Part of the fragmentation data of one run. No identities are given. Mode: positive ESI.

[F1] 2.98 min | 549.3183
# big peaks
337.105
# mid-size peaks
233.077	338.102
# small peaks
133.085	144.074	156.044	199.068	234.082	236.066	319.153	339.123	365.139	401.171	453.128	453.716	466.687	468.175	531.191	538.296	546.283	547.211	547.286

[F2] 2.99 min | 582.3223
# big peaks
582.323
# mid-size peaks
89.054	133.083	155.096	177.109
# small peaks
87.040	122.063	124.087	188.103	221.138	233.077	337.123	375.734	403.232	515.128	534.229	579.199	579.311	579.396	580.182	580.241	580.307

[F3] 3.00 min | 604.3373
# big peaks
604.335
# mid-size peaks
601.858
# small peaks
120.076	133.073	144.076	188.097	210.128	219.129	223.132	277.097	302.175	337.108	352.181	395.750	399.989	503.192	538.846	584.860	593.343	593.841	601.319	602.353

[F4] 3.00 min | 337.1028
# big peaks
337.104
# mid-size peaks
335.182
# small peaks
84.074	99.072	123.035	124.095	178.008	181.110	194.077	202.052	214.919	221.065	223.139	240.098	247.098	270.107	295.046	301.176	303.053	315.694	324.098	333.894

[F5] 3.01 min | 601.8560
# big peaks
102.066	177.111	222.141	407.284	488.057	530.064	531.105
# mid-size peaks
80.050	89.051	124.077	217.074	238.146	263.144	289.136	299.149	299.170	315.159	351.062	407.050	466.063	491.434	516.214

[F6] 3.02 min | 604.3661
# big peaks
89.054	124.075	133.084	177.110	243.152
# mid-size peaks
155.096	199.126	221.135	282.164	290.159	337.104	347.153	377.222	447.200	456.115	463.045	485.203	583.354	586.285	601.820	601.870	602.791

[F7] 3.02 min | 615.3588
# big peaks
133.083	155.101	177.108	188.102	612.343	613.214
# mid-size peaks
89.053	111.068	117.085	144.073	193.038	221.131	245.135	250.075	277.103	298.164	298.717	306.157	353.062	470.666	612.272	615.358

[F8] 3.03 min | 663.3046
# big peaks
631.274
# mid-size peaks
166.085	251.116	276.132	299.136	305.149	307.165	326.120	337.112	339.141	385.143	449.193	450.206	490.203	491.169	491.206	492.200	522.225	523.229	632.272	633.282	661.297

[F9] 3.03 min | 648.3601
# big peaks
337.103	648.364
# mid-size peaks
645.854	645.886	646.376
# small peaks
89.061	166.083	211.086	236.097	303.177	305.213	326.094	338.114	392.204	401.217	502.252	572.073	625.717	627.347	637.383	637.877	646.860

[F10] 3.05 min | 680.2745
# big peaks
206.118	278.118	322.111	331.202	365.142
# mid-size peaks
133.083	139.037	207.120	208.142	256.151	305.142	332.206	337.098	369.230	380.202	403.200	447.221	448.219	512.205	519.318	555.182	680.282

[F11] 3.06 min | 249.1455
# big peaks
249.146
# mid-size peaks
129.046
# small peaks
121.026	127.037	143.001	189.077	220.093

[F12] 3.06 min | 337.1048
# big peaks
337.104
# mid-size peaks
326.152
# small peaks
198.089	207.029	209.063	215.937	234.142	235.086	257.142	265.116	276.974	279.124	286.130	295.044	320.221	324.155	324.660	325.149	326.656	333.121	335.054	335.181

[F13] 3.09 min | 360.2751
# big peaks
360.272
# mid-size peaks
173.116	174.147	202.108	246.166	247.173	304.161	338.655
# small peaks
130.062	137.128	139.113	156.137	163.072	228.170	231.117	234.102	257.163	268.995	285.111	341.732	342.270	350.657

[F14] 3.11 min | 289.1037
# big peaks
289.107
# mid-size peaks
166.090	231.057
# small peaks
196.081	197.109	205.094	228.145	231.088	233.081	239.106	242.910	265.157	271.155	272.092	276.973	284.088

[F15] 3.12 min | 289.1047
# big peaks
289.106
# mid-size peaks
121.100	231.058	259.189	265.075
# small peaks
137.081	149.060	166.079	166.103	201.004	207.988	208.039	223.112	226.849	233.078	237.062	260.094	265.028	270.114	270.148	271.190	287.123

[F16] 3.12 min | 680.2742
# big peaks
208.132	331.201	365.139
# mid-size peaks
206.115	207.119	278.117	280.136	322.105	329.180	332.212	337.104	351.135	366.145	405.228	406.219	447.197	511.200
# small peaks
128.055	216.112	307.157	375.217	678.264

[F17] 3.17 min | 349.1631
# big peaks
349.162
# mid-size peaks
289.101
# small peaks
88.926	130.085	164.079	193.126	201.001	202.062	215.030	231.066	235.934	249.158	255.943	259.127	271.099	305.058	309.172	329.192	331.941	338.685	347.102	347.207

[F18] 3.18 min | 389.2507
# big peaks
389.249
# mid-size peaks
137.059	208.134
# small peaks
137.037	180.059	210.185	221.117	221.195	224.127	226.065	235.092	245.130	256.133	284.128	295.043	325.173	346.981	351.201	353.257	353.878	383.287	385.129

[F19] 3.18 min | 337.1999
# big peaks
337.198
# mid-size peaks
235.093	256.136	292.900	304.020	335.152	335.185	335.264
# small peaks
171.110	173.045	198.038	250.096	273.142	279.100	287.117	294.081	297.129	311.149	317.125	331.888

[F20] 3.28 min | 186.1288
# big peaks
163.114	181.122
# mid-size peaks
145.101	147.093	176.056	182.124
# small peaks
75.016	99.059	127.094	143.079	144.991	164.108	174.065	181.957

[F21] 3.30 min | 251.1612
# big peaks
251.162
# small peaks
95.079	130.007	148.079	163.080	171.034	209.027	221.020	224.085	227.061	229.089	229.779	233.160	235.162	245.966	246.083	249.145

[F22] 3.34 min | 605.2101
# big peaks
365.135	480.131
# mid-size peaks
180.100	233.097	261.112	365.189	366.205	371.100	378.713	388.181	409.259	449.698	481.141	550.044	558.208	576.281
# small peaks
206.088	281.151	293.180	418.197	484.710	508.147

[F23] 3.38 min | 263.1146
# big peaks
261.109
# mid-size peaks
263.115

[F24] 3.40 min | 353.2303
# big peaks
353.229
# mid-size peaks
351.217
# small peaks
105.027	109.096	148.073	153.089	161.058	166.035	168.134	180.106	185.124	209.096	211.051	229.082	277.219	280.131	305.103	313.049	318.154	337.173	340.047	345.182

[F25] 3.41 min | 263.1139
# big peaks
261.109
# mid-size peaks
263.113

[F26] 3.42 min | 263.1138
# big peaks
261.109
# mid-size peaks
263.115

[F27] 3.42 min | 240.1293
# big peaks
163.073
# mid-size peaks
105.029	117.087	164.076
# small peaks
123.039

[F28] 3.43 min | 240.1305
# big peaks
163.073
# mid-size peaks
105.029	117.086	164.076

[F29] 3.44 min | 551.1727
# big peaks
331.060	515.197	549.408
# mid-size peaks
197.012	215.025	261.115	295.087	303.188	313.091	332.070	333.061	334.063	516.197	549.274	549.313	551.169
# small peaks
262.112	305.190	383.042	417.127	433.738	512.288

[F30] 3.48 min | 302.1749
# big peaks
302.175
# mid-size peaks
123.037	164.103	179.131	180.100	243.154	275.142
# small peaks
113.066	150.053	151.139	152.058	173.132	181.125	215.114	217.146	219.105	237.189	238.187	239.280	257.173	283.146	285.091

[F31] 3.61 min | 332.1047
# big peaks
140.011	177.026	332.109
# mid-size peaks
99.985	149.058	150.060	200.153	287.096
# small peaks
121.096	158.008	159.015	177.000	178.997	195.036	208.135	227.117	262.089	267.161	276.044	277.040	280.104	311.188

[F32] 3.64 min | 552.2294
# big peaks
529.214
# mid-size peaks
413.236	493.186	511.209	530.216	531.217	547.227	548.231	549.382
# small peaks
118.047	180.099	261.087	265.140	357.273	395.223	397.270	414.240	430.135	431.249	494.208	511.257	550.293

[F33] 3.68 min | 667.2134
# big peaks
337.104	353.099
# mid-size peaks
338.108	354.101
# small peaks
162.091	177.106	185.070	274.977	282.154	335.085	335.133	337.066	361.027	380.876	387.921	482.266	492.924	511.699	559.008	624.294	628.295	652.169

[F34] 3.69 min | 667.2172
# big peaks
337.103	353.101
# mid-size peaks
354.107
# small peaks
83.043	91.049	137.055	335.099	338.114	355.107	448.255	474.022	478.869	530.271	544.333	551.095	569.253	571.324	602.131	610.933	661.517	663.576	665.331

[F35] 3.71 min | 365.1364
# big peaks
365.137
# small peaks
99.115	136.082	161.135	183.028	189.163	221.082	222.109	256.995	257.053	263.240	283.214	293.098	315.984	325.086	327.028	331.210	336.131	347.289	350.058	350.111	352.140

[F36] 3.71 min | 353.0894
# big peaks
153.048	227.043	229.078	241.046	245.133	256.214	256.977	279.992	287.085	287.113	289.103	297.996	313.294	314.041	318.990	330.035	331.049	332.089	334.173	334.202	351.162	351.215

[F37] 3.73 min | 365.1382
# big peaks
365.135
# mid-size peaks
320.905	346.201	363.252
# small peaks
123.072	147.123	155.087	165.089	199.998	215.174	225.168	229.158	280.876	281.069	285.101	287.083	315.088	323.162	337.240	343.158	344.039	357.189

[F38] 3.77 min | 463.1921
# big peaks
463.196
# mid-size peaks
461.265
# small peaks
95.081	183.135	226.155	270.999	277.118	290.692	306.175	308.114	335.237	339.202	347.105	371.031	381.254	384.082	404.761	417.109	425.298	441.217	461.198	461.349

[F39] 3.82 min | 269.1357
# big peaks
269.133
# mid-size peaks
165.069	167.142	177.005	191.097	202.999	211.105	220.108	267.176
# small peaks
101.019	137.093	139.031	209.030	213.066	215.974	216.044	238.142	238.210	267.015

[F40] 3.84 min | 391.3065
# big peaks
327.267	337.251	355.264	373.276
# mid-size peaks
134.125	149.060	177.162	225.152	229.159	232.134	309.256	328.271	338.258	356.265	356.297	371.265	374.280	389.251
# small peaks
209.115	216.181	328.307	375.264

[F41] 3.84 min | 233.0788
# big peaks
233.078
# mid-size peaks
207.046	209.055
# small peaks
105.025	179.078	181.153	189.093	191.104

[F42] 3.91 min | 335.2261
# big peaks
335.221
# mid-size peaks
150.063	151.050	171.114	211.090	217.064	229.054	238.031	239.188	253.106	285.691	291.164	307.169	310.066	314.113	316.125	333.201

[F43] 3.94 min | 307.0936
# big peaks
307.094
# mid-size peaks
127.109	209.153	245.071	263.077
# small peaks
128.954	145.098	171.080	175.067	180.082	196.090	208.136	227.057	230.115	232.212	245.135	246.158	252.085	272.156	294.139	303.703	305.157

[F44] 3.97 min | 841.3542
# big peaks
841.349
# mid-size peaks
185.025	187.157	378.150	425.258	781.322	781.344	782.328
# small peaks
136.056	156.092	189.115	249.115	280.178	425.044	437.270	541.241	570.888	664.075	703.999	719.114	721.319	775.029

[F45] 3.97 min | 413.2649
# big peaks
411.242	413.269
# mid-size peaks
149.058	212.954	215.177
# small peaks
97.093	149.124	157.100	179.000	203.068	205.154	217.159	219.081	233.150	247.048	253.113	257.064	268.153	282.215	321.237	335.180	337.143

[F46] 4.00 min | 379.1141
# big peaks
379.117
# mid-size peaks
115.953	183.107	193.125	197.082	233.092	257.230	273.178	309.069	363.234	377.198	377.223
# small peaks
136.892	157.094	177.029	198.068	241.141	249.123	253.197	313.001	341.196	349.084

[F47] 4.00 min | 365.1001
# big peaks
365.102
# mid-size peaks
162.978	180.988	201.091	237.048	243.099	279.193	293.122	302.232	315.024	321.091	325.071	342.747	352.698	359.256	359.431
# small peaks
87.039	134.102	197.012	336.191	341.059	346.192

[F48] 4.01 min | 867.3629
# big peaks
867.364
# mid-size peaks
437.194	453.166	454.174	492.954	807.336	836.639
# small peaks
236.874	254.154	337.098	387.183	430.947	438.201	485.333	511.964	595.691	628.542	655.003	818.998	856.613	864.890	865.531

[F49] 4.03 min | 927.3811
# big peaks
437.192	927.384
# mid-size peaks
438.196	584.357	867.357	868.371
# small peaks
163.080	187.084	244.135	396.845	499.073	513.357	549.272	569.263	747.308	753.152	771.722	792.160	807.333	837.609	854.002	854.348

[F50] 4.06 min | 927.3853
# big peaks
927.385
# mid-size peaks
259.097	391.076	513.135	666.732	687.306	690.411	867.360	868.367	925.499
# small peaks
291.201	305.191	327.122	328.127	483.002	560.896	561.322	671.691	811.142	836.881	881.996	924.604

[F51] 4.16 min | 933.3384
# big peaks
619.225	620.229
# mid-size peaks
621.225	637.233
# small peaks
371.080	451.035	469.048	470.053	638.240	933.335

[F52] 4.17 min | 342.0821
# big peaks
105.029	149.057	283.027
# mid-size peaks
106.032	212.983	238.999	265.014	281.031	284.027	340.114	342.080
# small peaks
150.061	163.070	182.972	200.986	240.004	257.013	266.014	267.018	269.010	282.031	285.031

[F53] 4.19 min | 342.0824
# big peaks
105.030	149.057	283.025
# mid-size peaks
150.062	238.999	265.016	284.030	340.114	342.085
# small peaks
106.034	151.064	163.073	182.971	182.998	200.982	212.983	220.992	264.023	266.020	267.016	281.032	285.030

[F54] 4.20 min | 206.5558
# big peaks
105.029	195.047
# mid-size peaks
106.034	153.992	197.010	204.051
# small peaks
84.953	102.967	107.039	134.971	140.964	160.990	179.005	179.999	200.982

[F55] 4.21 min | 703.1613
# big peaks
407.059	409.053
# mid-size peaks
389.045	408.059	701.372
# small peaks
133.053	186.039	337.107	338.108	339.111	387.215	389.191	389.227	391.048	392.694	410.060	417.012	422.110	461.251	582.318	588.387	701.328

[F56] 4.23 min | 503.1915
# big peaks
149.056
# mid-size peaks
193.084	293.107	337.127
# small peaks
89.058	95.049	99.040	150.038	150.061	160.117	181.091	205.018	217.162	273.102	294.105	337.084	360.282	360.998	446.160	447.319	474.072	501.326

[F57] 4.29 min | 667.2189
# big peaks
337.103
# mid-size peaks
338.099	661.523	665.410	665.446
# small peaks
155.009	171.109	172.042	178.164	195.090	323.838	337.056	337.233	341.932	353.086	430.062	548.251	551.078	600.605	620.695	626.431	641.238

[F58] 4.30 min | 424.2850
# big peaks
424.283
# mid-size peaks
252.266	270.277
# small peaks
155.009	155.097	171.047	253.273	280.198	298.128	302.892	304.196	310.095	358.131	358.872	359.222	365.137	368.741	394.716	406.265	416.163	422.194	422.276

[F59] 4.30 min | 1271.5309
# big peaks
1271.522
# mid-size peaks
468.788	521.219	557.135	698.139	941.565	1137.822	1149.017	1213.505	1231.046
# small peaks
247.078	365.136	366.124	565.300	581.158	746.481	823.005	999.280	1114.237	1137.026	1200.179	1268.902

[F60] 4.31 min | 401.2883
# big peaks
401.288
# mid-size peaks
367.000	399.302
# small peaks
133.966	148.990	158.990	163.065	196.013	199.099	211.146	283.101	304.064	311.941	335.987	340.026	354.208	355.215	377.009	378.016	383.345	384.271	399.261

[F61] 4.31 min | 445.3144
# big peaks
445.315
# mid-size peaks
165.088
# small peaks
109.062	159.121	168.080	195.013	221.135	249.171	251.121	257.189	269.090	288.233	308.227	321.817	324.968	335.074	337.111	371.254	398.155	416.223	422.984	443.199

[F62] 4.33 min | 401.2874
# big peaks
401.287
# small peaks
119.084	121.104	149.059	155.104	233.185	260.192	265.097	327.157	337.092	344.126	345.143	349.245	357.054	361.197	366.283	366.992	368.991	377.004	378.010	383.335	385.707

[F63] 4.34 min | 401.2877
# big peaks
401.287
# small peaks
115.957	133.965	143.983	197.081	201.126	201.161	223.167	264.190	306.826	317.242	322.719	345.139	355.086	363.111	366.099	373.185	376.990	384.343	399.045	399.301	399.328

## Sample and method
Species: Homo sapiens
Acquired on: maXis
Material: feces
Clinical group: healthy
Project: DrugMetabolism
Accession: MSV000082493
